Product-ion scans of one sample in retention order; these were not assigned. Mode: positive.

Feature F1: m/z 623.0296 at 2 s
623.0316: 100, 540.0036: 58, 477.9888: 20, 413.9781: 14, 557.9999: 14, 558.0356: 13

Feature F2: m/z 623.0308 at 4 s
623.0279: 100, 540.0020: 69, 477.9828: 20, 331.9474: 18, 558.0242: 16

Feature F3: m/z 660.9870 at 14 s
657.3648: 100, 658.3682: 72, 659.3755: 26, 288.7635: 4, 659.2958: 4

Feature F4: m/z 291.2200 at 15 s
261.1659: 100, 245.1678: 64, 123.1006: 64, 257.1692: 61, 233.1621: 56, 229.1676: 53, 275.1839: 51, 230.1768: 38, 232.1574: 23, 201.1646: 23

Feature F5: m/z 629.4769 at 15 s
629.4759: 100, 569.4645: 1, 112.9271: 1, 129.1371: 1, 186.0092: 1, 96.9502: 1

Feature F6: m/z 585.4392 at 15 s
585.4383: 100, 525.4241: 2, 112.9262: 1, 114.9268: 1, 191.1258: 1, 291.2149: 1

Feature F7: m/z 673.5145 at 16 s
673.5137: 100, 613.5018: 1

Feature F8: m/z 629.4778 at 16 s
629.4767: 100, 112.9266: 1

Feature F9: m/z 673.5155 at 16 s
673.5153: 100, 613.5061: 1, 114.9259: 1

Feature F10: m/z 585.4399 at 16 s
585.4397: 100, 192.0871: 1, 210.1047: 1, 114.9261: 1

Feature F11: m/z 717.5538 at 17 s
717.5535: 100, 657.5355: 1, 114.9278: 1, 112.9265: 1, 235.1156: 1

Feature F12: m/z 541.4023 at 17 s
541.4016: 100, 112.9281: 2, 481.3831: 1, 200.0962: 1, 210.1044: 1, 176.1112: 1, 232.9601: 1, 415.2993: 1, 506.3315: 1, 251.0243: 1

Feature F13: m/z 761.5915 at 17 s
761.5900: 100, 192.0922: 2, 164.0732: 2, 176.1143: 2, 112.9290: 1, 759.5139: 1, 200.0923: 1, 759.6191: 1, 201.9811: 1, 669.9228: 1

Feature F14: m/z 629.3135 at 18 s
629.3111: 100, 129.1025: 5, 627.2947: 5, 569.3110: 4, 447.1205: 4, 210.0466: 3, 558.2490: 3, 399.1911: 3, 112.8988: 3, 214.0083: 3

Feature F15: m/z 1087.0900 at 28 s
922.0079: 100, 923.0078: 16, 166.0863: 14, 922.1117: 6, 924.0170: 3

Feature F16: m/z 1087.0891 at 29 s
922.0119: 100, 923.0130: 22, 166.0853: 12, 924.0098: 5

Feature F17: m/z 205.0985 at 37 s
118.0672: 100, 117.0601: 60, 143.0742: 53, 115.0570: 49, 142.0658: 39, 144.0815: 35, 130.0672: 33, 132.0818: 26, 91.0581: 25, 146.0613: 15

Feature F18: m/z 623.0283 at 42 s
623.0346: 100, 540.0046: 62, 475.9926: 26, 477.9997: 20, 558.0222: 16, 455.9841: 15, 415.9839: 14, 413.9906: 13

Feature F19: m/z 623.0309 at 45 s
623.0305: 100, 540.0005: 73, 477.9935: 20, 558.0145: 19, 475.9871: 15, 541.0093: 13, 393.9657: 12

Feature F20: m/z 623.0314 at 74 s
540.0049: 100, 623.0345: 56, 477.9894: 54, 558.0112: 24, 413.9787: 21, 455.9841: 19, 393.9709: 15, 247.9400: 15, 329.9570: 13, 541.0120: 11

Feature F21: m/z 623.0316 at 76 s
623.0323: 100, 540.0018: 75, 477.9865: 23, 541.0015: 20, 558.0115: 20, 393.9704: 16, 413.9728: 15, 291.9412: 15, 475.9883: 13, 287.9427: 9

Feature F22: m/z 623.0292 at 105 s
623.0311: 100, 540.0023: 75, 477.9900: 24, 393.9636: 23, 558.0168: 22, 413.9743: 13, 415.9718: 12, 476.0012: 12, 457.9947: 12, 331.9579: 11

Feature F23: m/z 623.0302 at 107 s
623.0272: 100, 539.9996: 67, 558.0109: 40, 477.9899: 24, 475.9847: 19, 300.8494: 13, 476.9843: 10, 373.9607: 10, 478.9859: 9, 213.0601: 9

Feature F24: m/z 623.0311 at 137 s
623.0325: 100, 540.0141: 71, 477.9963: 41, 558.0156: 26, 420.5042: 22, 494.0189: 16, 457.9760: 14, 496.0124: 13, 393.9691: 12, 290.9329: 12

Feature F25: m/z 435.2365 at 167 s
231.0977: 100, 203.1010: 84, 129.1065: 69, 244.1686: 62, 358.2066: 48, 325.1878: 37, 396.2240: 37, 158.0843: 30, 216.1382: 27, 226.1615: 27

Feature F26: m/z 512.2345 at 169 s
110.0746: 100, 116.0730: 64, 215.1386: 29, 229.1556: 26, 249.0994: 20, 507.7226: 19, 155.0846: 18, 84.0873: 18, 136.0781: 16, 258.1153: 15

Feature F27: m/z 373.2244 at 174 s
129.1032: 100, 201.1246: 78, 240.1336: 65, 86.1033: 20, 350.2233: 17, 156.1020: 17, 215.1387: 17, 373.2260: 15, 84.0847: 14, 84.0482: 14

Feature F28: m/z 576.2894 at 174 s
576.2856: 100, 348.1629: 26, 234.1707: 14, 229.1575: 14, 215.1388: 14, 187.0714: 13, 213.0855: 12, 110.0729: 12, 84.0849: 11, 574.3108: 11

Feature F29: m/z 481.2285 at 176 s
136.0766: 100, 229.1172: 98, 187.1071: 67, 253.1176: 61, 229.1549: 43, 185.1671: 42, 110.0744: 40, 129.1045: 39, 243.1335: 39, 282.1386: 37

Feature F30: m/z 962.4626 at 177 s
962.4644: 100, 203.1109: 9, 959.9746: 8, 204.0853: 8, 697.2664: 7, 709.6364: 6, 958.4446: 6, 366.1328: 6, 938.4114: 6, 607.9893: 6

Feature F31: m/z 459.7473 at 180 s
215.1390: 100, 130.0875: 53, 175.1076: 48, 110.0752: 41, 86.0999: 40, 185.0925: 37, 129.1045: 36, 201.1242: 34, 229.1185: 34, 272.1573: 29

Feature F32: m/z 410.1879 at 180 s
201.1243: 100, 129.1049: 53, 120.0834: 23, 136.0768: 22, 86.1006: 21, 182.0817: 18, 240.1374: 15, 258.1436: 15, 155.0853: 15, 386.1697: 14

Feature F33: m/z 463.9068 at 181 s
215.1391: 100, 110.0736: 75, 267.1112: 48, 129.1042: 43, 216.0971: 40, 454.2390: 38, 354.1675: 30, 136.0783: 30, 120.0824: 30, 378.1345: 27

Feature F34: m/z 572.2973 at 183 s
291.1447: 100, 569.3133: 72, 229.1539: 55, 570.3161: 44, 129.1027: 32, 313.1814: 23, 292.1453: 23, 416.1902: 21, 203.1055: 21, 215.1365: 20

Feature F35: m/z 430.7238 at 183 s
201.1245: 100, 129.1045: 25, 120.0803: 21, 173.1271: 20, 229.1509: 18, 215.1368: 17, 86.1005: 13, 312.1347: 12, 84.0854: 12, 141.1040: 11

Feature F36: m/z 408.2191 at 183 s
201.1242: 100, 215.1407: 48, 136.0764: 36, 235.1181: 36, 129.1063: 28, 197.1268: 24, 398.1859: 18, 207.1193: 17, 185.1684: 16, 102.0617: 16

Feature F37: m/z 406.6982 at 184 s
235.1183: 100, 201.1238: 62, 136.0784: 35, 215.1410: 27, 197.1293: 26, 120.0836: 24, 207.1200: 22, 129.1050: 21, 110.0766: 19, 166.0630: 18

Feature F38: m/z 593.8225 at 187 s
229.1168: 100, 593.8215: 83, 535.2799: 53, 535.7850: 31, 247.1301: 28, 129.1046: 23, 459.2083: 21, 370.2446: 21, 230.1193: 21, 415.7480: 20

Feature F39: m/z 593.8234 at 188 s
229.1179: 100, 593.8193: 77, 247.1296: 36, 535.2854: 35, 483.3283: 32, 535.7821: 27, 230.1199: 24, 406.7417: 20, 129.1059: 18, 183.1124: 18

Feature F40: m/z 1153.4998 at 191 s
1153.5048: 100, 860.3549: 11, 366.1402: 6, 498.2890: 5, 204.0820: 5, 791.3891: 5, 902.0078: 5, 862.0115: 4, 521.0934: 4, 488.3089: 4

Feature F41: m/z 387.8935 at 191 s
120.0829: 100, 86.0995: 58, 201.1214: 58, 129.1038: 36, 215.1375: 34, 243.1654: 25, 225.1255: 23, 84.0858: 22, 156.1035: 21, 143.1170: 20

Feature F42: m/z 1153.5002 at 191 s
1153.5013: 100, 941.3566: 6, 542.3002: 4, 860.3693: 4, 989.4406: 3, 372.1501: 3, 530.3193: 3, 548.2979: 3, 848.2821: 3, 1145.5847: 3

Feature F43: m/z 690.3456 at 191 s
435.1889: 100, 387.2265: 65, 187.1444: 34, 506.2244: 30, 173.0928: 24, 185.0950: 22, 286.1437: 22, 436.1958: 21, 157.0975: 17, 251.1120: 17

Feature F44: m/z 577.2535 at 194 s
166.0870: 100, 213.1618: 88, 185.1649: 73, 277.1181: 72, 432.1330: 50, 187.1428: 49, 120.0828: 36, 421.6774: 30, 276.1362: 27, 294.1427: 25

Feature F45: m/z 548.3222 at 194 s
199.1806: 100, 227.1751: 61, 325.1866: 42, 187.1431: 30, 539.3165: 28, 496.7687: 27, 548.3192: 24, 229.1550: 22, 215.1382: 22, 173.1306: 21

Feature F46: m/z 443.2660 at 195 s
215.1393: 100, 229.1557: 62, 187.1086: 39, 243.1334: 26, 110.0755: 24, 86.0997: 24, 129.1031: 22, 120.0835: 21, 136.0778: 20, 214.1177: 19

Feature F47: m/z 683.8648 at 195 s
683.8627: 100, 675.3786: 17, 470.2983: 14, 674.8575: 14, 369.1776: 11, 681.3375: 11, 314.1766: 11, 602.8978: 11, 567.7884: 10, 609.3026: 10

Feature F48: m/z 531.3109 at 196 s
215.1381: 100, 229.1189: 58, 187.1077: 47, 199.1809: 43, 268.1410: 39, 129.1051: 33, 212.1011: 31, 455.9171: 30, 456.2484: 28, 243.1393: 27

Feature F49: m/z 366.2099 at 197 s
173.1287: 100, 217.1172: 86, 129.1041: 73, 159.0916: 38, 298.1534: 30, 170.0576: 23, 201.1238: 14, 270.1546: 13, 120.0821: 13, 126.0930: 13

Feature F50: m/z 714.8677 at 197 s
714.8688: 100, 543.1945: 16, 675.2994: 16, 657.2806: 15, 705.8660: 15, 244.0999: 15, 373.1334: 15, 657.3204: 14, 712.4188: 12, 656.8357: 10

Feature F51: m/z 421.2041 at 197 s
129.1040: 100, 186.1236: 58, 187.1444: 46, 136.0795: 43, 110.0743: 41, 86.1004: 36, 173.0896: 33, 120.0853: 31, 300.1570: 26, 166.0889: 25

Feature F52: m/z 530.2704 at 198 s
530.2710: 100, 129.1050: 17, 268.1420: 13, 263.1416: 10, 299.1671: 9, 189.1250: 8, 120.0857: 8, 228.1304: 8, 110.0716: 8, 116.0737: 8

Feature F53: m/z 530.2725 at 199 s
530.2705: 100, 200.1428: 18, 229.1232: 15, 159.0896: 12, 268.1356: 12, 129.1026: 12, 229.1495: 12, 136.0769: 12, 116.0705: 11, 173.1331: 11

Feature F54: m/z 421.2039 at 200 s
129.1046: 100, 186.1245: 70, 136.0777: 48, 173.0931: 27, 120.0844: 23, 225.1042: 22, 84.0853: 21, 130.1067: 17, 102.0596: 17, 300.1650: 16

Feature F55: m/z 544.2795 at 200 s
188.0698: 100, 405.8691: 59, 205.0973: 38, 541.2635: 35, 544.2762: 35, 542.2603: 34, 201.1248: 31, 183.1515: 30, 406.2020: 29, 159.0936: 24

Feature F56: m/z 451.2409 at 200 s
173.1286: 100, 159.0909: 30, 129.1079: 23, 272.1236: 22, 86.1013: 22, 449.2628: 21, 120.0839: 20, 187.0958: 20, 185.0919: 19, 116.0720: 18

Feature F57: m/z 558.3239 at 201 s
200.1393: 100, 228.1349: 61, 243.1352: 23, 188.0709: 22, 200.1074: 21, 299.1681: 20, 331.1952: 19, 242.1506: 18, 183.1118: 18, 260.1614: 17

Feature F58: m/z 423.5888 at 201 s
129.1048: 100, 186.1238: 66, 136.0787: 64, 283.1377: 49, 120.0820: 47, 413.2460: 41, 267.1813: 39, 398.2710: 38, 285.1900: 37, 300.1610: 26

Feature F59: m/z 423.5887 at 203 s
129.1044: 100, 227.1038: 53, 186.1240: 51, 267.1829: 43, 86.1002: 31, 285.1936: 27, 398.2806: 24, 201.1282: 23, 281.1888: 23, 110.0768: 19

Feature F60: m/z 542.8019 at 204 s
199.1793: 100, 201.1246: 68, 231.0961: 64, 203.1041: 56, 173.1289: 49, 86.0996: 45, 302.1342: 35, 120.0836: 35, 314.1995: 34, 227.1767: 33

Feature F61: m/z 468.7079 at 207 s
170.0611: 100, 159.0930: 78, 129.1052: 69, 460.1960: 56, 132.1023: 35, 84.0867: 34, 157.1350: 31, 460.6902: 25, 190.0709: 24, 136.0832: 24

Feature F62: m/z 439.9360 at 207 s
215.1365: 100, 129.1039: 61, 229.1533: 58, 383.2799: 46, 355.2780: 29, 211.1444: 26, 201.1227: 25, 136.0762: 21, 183.1528: 21, 227.1156: 19

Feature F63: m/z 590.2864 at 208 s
133.0883: 100, 239.1041: 96, 136.0780: 83, 182.0823: 65, 177.1127: 52, 439.2267: 43, 293.1130: 27, 421.2224: 24, 322.1515: 23, 350.1360: 22

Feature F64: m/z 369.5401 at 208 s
120.0819: 100, 159.0939: 61, 337.1659: 25, 129.1056: 23, 155.0862: 20, 170.0578: 20, 268.1786: 19, 364.7364: 19, 242.1991: 18, 257.1797: 17

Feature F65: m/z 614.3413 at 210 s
614.3373: 100, 173.1283: 53, 110.0751: 48, 86.0995: 46, 129.1030: 44, 183.1170: 44, 215.1399: 42, 172.1086: 38, 197.1268: 38, 201.1228: 36

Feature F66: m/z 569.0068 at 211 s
227.1751: 100, 215.1395: 80, 199.1821: 73, 86.1011: 20, 340.2581: 17, 229.1545: 16, 120.0837: 15, 216.1405: 15, 136.0744: 14, 211.1431: 13

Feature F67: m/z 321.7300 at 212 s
147.1147: 100, 143.1192: 95, 199.1804: 81, 86.1012: 78, 129.1041: 45, 246.1836: 45, 130.0874: 40, 227.1752: 30, 185.1670: 26, 84.0846: 22

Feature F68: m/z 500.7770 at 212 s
173.1288: 100, 215.1392: 91, 159.0920: 51, 486.2528: 42, 201.1225: 32, 400.2143: 16, 129.1047: 15, 298.1507: 15, 315.1781: 13, 487.2539: 12

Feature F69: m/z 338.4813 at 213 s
129.1030: 100, 86.0991: 47, 240.1333: 38, 133.0858: 33, 84.0839: 31, 315.6593: 25, 89.0638: 23, 196.0862: 22, 258.1483: 22, 130.1055: 21

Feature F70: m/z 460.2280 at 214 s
130.0682: 100, 159.0925: 77, 233.1124: 56, 187.1088: 52, 118.0888: 51, 129.1044: 50, 84.0843: 33, 414.2357: 31, 330.1773: 26, 201.1229: 20

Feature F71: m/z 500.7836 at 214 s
215.1384: 100, 131.0838: 58, 173.1279: 53, 159.0902: 48, 201.1237: 35, 486.2464: 27, 120.0825: 26, 229.1551: 24, 349.7307: 22, 129.1037: 20

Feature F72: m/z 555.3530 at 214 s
555.3542: 100, 120.0828: 31, 233.1664: 17, 129.1068: 14, 218.1507: 14, 258.1432: 13, 110.0762: 10, 410.2395: 9, 229.1587: 9, 386.1629: 8

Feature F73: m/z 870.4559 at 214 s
628.3273: 100, 870.4579: 77, 398.1640: 47, 739.3584: 35, 629.3258: 32, 497.2382: 21, 640.2936: 18, 740.3644: 13, 721.3463: 12, 868.9069: 11

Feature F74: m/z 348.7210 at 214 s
160.0435: 100, 114.0398: 45, 223.1521: 29, 110.0726: 22, 273.1332: 17, 242.1490: 15, 251.1452: 13, 294.1439: 12, 102.0704: 12, 86.1025: 10

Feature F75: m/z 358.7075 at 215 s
173.1287: 100, 254.1588: 68, 237.1349: 31, 185.1055: 26, 133.0852: 16, 195.1117: 16, 116.0742: 15, 120.0838: 15, 255.1600: 14, 212.1386: 13

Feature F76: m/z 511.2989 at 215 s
215.1384: 100, 173.1301: 41, 201.1227: 41, 110.0733: 29, 120.0844: 28, 229.1528: 25, 251.1483: 25, 86.0989: 23, 216.1424: 22, 136.0792: 22

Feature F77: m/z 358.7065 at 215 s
173.1292: 100, 254.1596: 58, 237.1328: 56, 185.1034: 55, 120.0835: 35, 263.1374: 26, 86.0996: 24, 115.0898: 23, 195.1143: 22, 110.0742: 19

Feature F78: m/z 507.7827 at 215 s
215.1371: 100, 173.1287: 81, 129.1053: 43, 159.0938: 41, 500.2693: 37, 201.1252: 31, 229.1546: 28, 120.0836: 27, 277.1173: 25, 263.1403: 23

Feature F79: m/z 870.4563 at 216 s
628.3278: 100, 870.4572: 58, 739.3603: 39, 640.2925: 35, 629.3318: 29, 398.1674: 24, 497.2286: 19, 630.3279: 12, 204.0845: 11, 721.3456: 11

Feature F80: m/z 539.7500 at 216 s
188.0704: 100, 205.0983: 47, 235.1145: 35, 120.0830: 31, 136.0766: 26, 243.1356: 23, 215.1395: 20, 345.1674: 20, 211.1427: 19, 229.1576: 18

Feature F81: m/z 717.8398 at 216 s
717.8361: 100, 329.1447: 80, 258.1076: 69, 553.7639: 44, 554.2742: 34, 166.0866: 32, 330.1454: 29, 301.1479: 24, 263.1417: 22, 554.7767: 20

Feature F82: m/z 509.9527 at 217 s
129.1040: 100, 509.9546: 88, 226.1199: 56, 277.1182: 48, 120.0831: 45, 279.1692: 45, 215.1395: 44, 186.1261: 40, 278.1184: 33, 386.1774: 32

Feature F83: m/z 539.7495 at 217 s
188.0710: 100, 205.0970: 42, 159.0942: 40, 201.1230: 34, 101.0745: 33, 235.1194: 29, 243.1296: 28, 215.1427: 21, 120.0842: 21, 345.1667: 21

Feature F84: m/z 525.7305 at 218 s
273.1342: 100, 276.0395: 84, 260.1956: 44, 129.1053: 40, 120.0828: 36, 130.0669: 36, 240.1361: 35, 274.1359: 33, 159.0911: 33, 517.2176: 27

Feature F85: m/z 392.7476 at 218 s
235.1087: 100, 201.1241: 52, 120.0841: 49, 133.0899: 28, 89.0668: 23, 190.0876: 17, 177.1110: 16, 132.1045: 16, 181.1365: 16, 186.1273: 14

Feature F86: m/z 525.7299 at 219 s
273.1333: 100, 129.1047: 75, 260.1960: 63, 130.0669: 43, 159.0922: 40, 240.1361: 34, 276.0394: 28, 256.1074: 27, 508.7032: 24, 199.0863: 22

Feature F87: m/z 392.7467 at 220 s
201.1224: 100, 133.0898: 34, 177.1167: 19, 129.1059: 13, 184.0978: 13, 229.1147: 12, 141.1052: 12, 91.0573: 11, 170.0654: 10, 292.1466: 10

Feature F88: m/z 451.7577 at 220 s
173.1297: 100, 351.6966: 28, 401.2369: 16, 230.0756: 15, 120.0848: 14, 254.1613: 13, 201.1239: 13, 352.1968: 13, 174.1330: 11, 86.0996: 10

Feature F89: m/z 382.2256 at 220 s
133.0861: 100, 177.1116: 65, 120.0818: 30, 159.0955: 27, 283.1818: 24, 253.1566: 23, 296.1778: 23, 201.1253: 22, 89.0621: 22, 218.0938: 21

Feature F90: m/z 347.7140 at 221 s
251.1504: 100, 223.1558: 81, 178.1341: 36, 132.1029: 30, 110.0726: 29, 302.1588: 17, 86.1008: 16, 344.1670: 16, 206.1264: 13, 224.1544: 10

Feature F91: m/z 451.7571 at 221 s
173.1293: 100, 351.6955: 35, 254.1564: 35, 120.0830: 30, 201.1200: 28, 230.0768: 24, 302.1670: 23, 174.1287: 19, 401.2254: 19, 229.1541: 17

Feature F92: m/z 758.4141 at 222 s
187.1084: 100, 758.4202: 33, 288.1548: 25, 665.3694: 20, 185.1644: 18, 665.8656: 16, 213.1575: 14, 558.3011: 13, 756.7177: 11, 749.4033: 9

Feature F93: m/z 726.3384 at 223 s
726.3365: 100, 129.1039: 12, 294.1783: 7, 240.1350: 4, 355.1642: 4, 185.1640: 4, 373.1669: 3, 226.1166: 3, 723.3569: 3, 423.2151: 3

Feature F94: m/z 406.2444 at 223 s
326.1701: 100, 404.2083: 90, 351.6964: 75, 177.1150: 75, 185.1011: 75, 254.1599: 73, 120.0814: 71, 367.2421: 68, 129.1030: 67, 373.2333: 61

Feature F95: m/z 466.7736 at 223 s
201.1248: 100, 428.2859: 44, 235.1076: 43, 260.1969: 33, 229.1205: 28, 120.0844: 26, 207.1099: 24, 132.1049: 23, 141.1032: 23, 429.2901: 23

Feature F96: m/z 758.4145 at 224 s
187.1074: 100, 288.1530: 23, 665.3619: 22, 758.4126: 19, 665.8649: 19, 188.1117: 13, 666.3683: 8, 615.3415: 6, 558.7966: 6, 614.8446: 5

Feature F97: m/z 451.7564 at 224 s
173.1293: 100, 230.0767: 24, 201.1234: 23, 254.1613: 23, 417.2452: 21, 351.6964: 16, 174.1319: 14, 401.2311: 12, 288.2023: 10, 281.1133: 10

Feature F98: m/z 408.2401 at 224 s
326.1705: 100, 401.2262: 90, 367.2449: 79, 254.1605: 78, 302.1678: 75, 120.0808: 73, 373.2339: 66, 237.1308: 49, 351.6993: 39, 104.0555: 36

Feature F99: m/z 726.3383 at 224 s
726.3386: 100, 213.1595: 22, 185.1647: 21, 723.3785: 18, 229.1524: 16, 357.1622: 16, 724.0356: 12, 254.0586: 12, 723.6864: 11, 263.1349: 10

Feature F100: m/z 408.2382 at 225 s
326.1695: 100, 129.1048: 33, 104.0554: 29, 133.0877: 16, 183.1488: 14, 327.1725: 14, 120.0844: 13, 401.2339: 12, 211.1410: 11, 247.0724: 10

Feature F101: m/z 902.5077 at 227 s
902.5035: 100, 861.3755: 10, 900.4400: 4, 861.6326: 4, 357.1720: 3, 887.1221: 2, 585.3071: 2, 378.7194: 2, 364.1445: 2, 864.8635: 2

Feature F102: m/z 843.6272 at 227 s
843.6195: 100, 229.1532: 17, 459.2402: 13, 840.8870: 7, 415.2480: 6, 774.3438: 5, 501.1883: 5, 640.2978: 5, 832.3594: 5, 831.0880: 5

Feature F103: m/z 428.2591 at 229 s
235.1077: 100, 199.1774: 51, 120.0823: 37, 175.0867: 28, 89.0631: 26, 129.1021: 23, 283.1784: 23, 226.1535: 18, 203.1398: 17, 268.1696: 17

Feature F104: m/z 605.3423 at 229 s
605.3383: 100, 215.1371: 36, 602.8115: 33, 603.3107: 30, 201.1304: 26, 537.9646: 26, 120.0831: 26, 132.1049: 26, 560.3221: 21, 167.1186: 21

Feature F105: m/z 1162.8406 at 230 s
1162.8440: 100, 1124.4899: 38, 244.1258: 33, 1124.1644: 31, 1147.8718: 20, 1149.5186: 16, 395.2305: 15, 1160.5154: 15, 1159.1418: 14, 1123.8308: 14

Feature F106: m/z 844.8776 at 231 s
843.3754: 100, 843.1245: 52, 844.8768: 11

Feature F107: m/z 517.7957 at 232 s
173.1287: 100, 201.0870: 85, 120.0833: 81, 201.1233: 50, 102.0580: 26, 219.0974: 21, 177.1024: 21, 499.3236: 19, 86.1006: 18, 129.1043: 18

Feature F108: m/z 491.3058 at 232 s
203.1389: 100, 468.3625: 80, 284.1218: 76, 383.2734: 44, 486.2574: 43, 256.1260: 33, 397.2070: 33, 86.1000: 33, 133.0864: 32, 155.0809: 28

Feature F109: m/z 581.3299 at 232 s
581.3265: 100, 226.1158: 22, 233.1503: 16, 129.1033: 15, 299.2060: 12, 517.3372: 9, 556.7842: 9, 575.6545: 8, 120.0858: 7, 548.2802: 7

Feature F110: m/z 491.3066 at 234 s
284.1241: 100, 203.1384: 95, 86.1004: 95, 133.0877: 74, 468.3670: 67, 383.2761: 56, 469.3650: 44, 155.0818: 42, 355.2788: 31, 397.2069: 28

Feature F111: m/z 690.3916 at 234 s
357.1750: 100, 687.3709: 85, 231.1713: 62, 457.2566: 61, 456.2440: 55, 201.1239: 51, 575.3076: 46, 688.3764: 45, 690.3818: 42, 569.3266: 40

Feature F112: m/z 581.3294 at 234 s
581.3295: 100, 523.2074: 60, 201.1251: 50, 129.1017: 47, 579.7452: 47, 386.1713: 46, 226.1211: 44, 465.6696: 38, 186.1225: 37, 187.1086: 36

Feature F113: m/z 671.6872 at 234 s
263.1401: 100, 264.1418: 16, 457.2675: 12, 323.1696: 9, 226.1238: 7, 585.3015: 7, 120.0836: 7, 136.0783: 7, 452.9109: 6, 544.2938: 6

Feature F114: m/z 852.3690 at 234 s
852.3619: 100, 807.9952: 25, 843.8744: 23, 263.1359: 22, 685.3134: 17, 850.4333: 16, 849.1210: 15, 850.0359: 15, 848.9213: 12, 702.5117: 11

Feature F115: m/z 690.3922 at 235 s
456.2454: 100, 357.1763: 99, 231.1736: 65, 457.2618: 49, 201.1246: 40, 575.3098: 37, 569.3296: 36, 687.3743: 32, 683.3613: 31, 567.8282: 30

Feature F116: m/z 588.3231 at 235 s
233.1640: 100, 261.1584: 52, 588.3185: 45, 573.3388: 43, 120.0852: 36, 460.2491: 34, 199.1803: 29, 515.7863: 20, 234.1708: 19, 494.2624: 17

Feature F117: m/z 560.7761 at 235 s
299.1707: 100, 380.1403: 86, 251.1030: 67, 398.1672: 61, 223.1084: 60, 213.0841: 35, 231.1737: 30, 173.1255: 27, 446.2463: 27, 497.2321: 26

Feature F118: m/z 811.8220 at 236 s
811.8223: 100, 229.1572: 46, 792.8519: 34, 187.1111: 28, 215.1355: 26, 684.4691: 24, 748.7181: 24, 809.6667: 24, 569.3331: 23, 428.2456: 23

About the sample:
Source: Homo sapiens
MS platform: maXis
Study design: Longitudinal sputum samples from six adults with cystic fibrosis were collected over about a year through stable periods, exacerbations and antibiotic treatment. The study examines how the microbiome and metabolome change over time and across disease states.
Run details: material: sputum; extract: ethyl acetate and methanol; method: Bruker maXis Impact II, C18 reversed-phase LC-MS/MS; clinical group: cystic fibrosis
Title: Longitudinal CF Sputum Samples
